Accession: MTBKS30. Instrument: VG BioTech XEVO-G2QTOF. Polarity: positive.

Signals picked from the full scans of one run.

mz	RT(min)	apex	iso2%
275.124	12.07	1.7e2	-
102.076	12.07	1.1e2	-
142.097	12.08	2.1e2	-
111.092	12.08	1.4e2	-
191.962	12.08	1.3e2	-
200.164	12.08	1.1e2	-
235.185	12.08	1.1e2	-
236.960	12.09	3.6e2	-
231.101	12.09	3.2e2	-
187.128	12.10	1.8e2	-
136.022	12.10	2.6e2	-
102.131	12.10	2.6e2	-
236.148	12.10	2.0e2	-
367.168	12.10	1.8e2	-
182.189	12.10	1.7e2	-
573.413	12.10	1.5e2	-
365.167	12.11	3.0e2	-
185.119	12.11	2.3e2	-
441.330	12.11	1.8e2	-
529.384	12.11	1.8e2	-
336.201	12.11	1.3e2	-
112.087	12.12	1.5e2	-
164.937	12.12	1.4e2	-
351.196	12.13	2.7e2	-
129.064	12.13	1.9e2	-
100.077	12.13	1.7e2	-
277.105	12.13	1.4e2	-
240.159	12.14	2.7e2	-
381.166	12.14	2.3e2	-
428.388	12.14	1.7e2	-
363.146	12.14	1.4e2	-
112.017	12.14	1.2e2	-
429.004	12.17	2.0e2	-
130.124	12.17	1.1e2	-
233.078	12.18	2.8e2	-
207.162	12.18	2.3e2	-
467.333	12.18	1.2e2	-
334.050	12.18	1.1e2	-
399.193	12.19	1.9e2	-
184.138	12.20	3.3e2	-
128.100	12.20	2.6e2	-
187.127	12.20	2.3e2	-
321.145	12.20	1.1e2	-
254.153	12.21	3.4e2	-
349.173	12.21	3.4e2	-
236.143	12.21	2.3e2	-
121.066	12.21	1.1e2	-
525.225	12.22	1.8e2	-
525.207	12.22	1.4e2	-
114.092	12.22	1.1e2	-
289.136	12.23	2.6e2	-
187.123	12.23	1.3e2	-
86.080	12.23	1.1e2	-
236.961	12.24	3.0e2	-
240.160	12.24	3.0e2	-
353.205	12.24	2.7e2	-
289.147	12.25	3.3e2	-
335.195	12.25	3.1e2	-
351.181	12.25	2.8e2	-
100.073	12.25	1.9e2	-
233.074	12.25	1.7e2	-
240.152	12.26	2.2e2	-
338.349	12.26	1.6e2	-
202.175	12.27	2.7e2	-
125.090	12.27	1.4e2	-
142.094	12.28	2.5e2	-
354.409	12.28	2.3e2	-
136.020	12.28	1.8e2	-
184.126	12.31	2.5e2	-
112.017	12.31	1.2e2	-
171.153	12.32	3.0e2	-
140.106	12.32	1.7e2	-
200.135	12.33	3.5e2	-
129.064	12.33	1.7e2	-
88.076	12.33	1.2e2	-
353.214	12.33	1.2e2	-
349.188	12.33	1.9e2	-
102.090	12.33	1.6e2	-
379.144	12.33	1.6e2	-
170.097	12.33	1.4e2	-
413.178	12.33	1.1e2	-
365.157	12.34	1.5e2	-
184.143	12.34	1.2e2	-
367.160	12.34	1.2e2	-
149.021	12.34	1.1e2	-
335.202	12.35	2.8e2	-
184.986	12.35	1.4e2	-
111.090	12.35	1.2e2	-
182.194	12.35	1.1e2	-
525.200	12.35	1.1e2	-
251.184	12.36	2.1e2	-
187.130	12.36	2.0e2	-
381.169	12.36	2.0e2	-
240.163	12.36	1.5e2	-
100.076	12.36	2.1e2	-
142.100	12.37	1.8e2	-
86.077	12.37	1.4e2	-
279.098	12.37	1.1e2	-
525.230	12.38	3.5e2	-
191.958	12.38	1.6e2	-
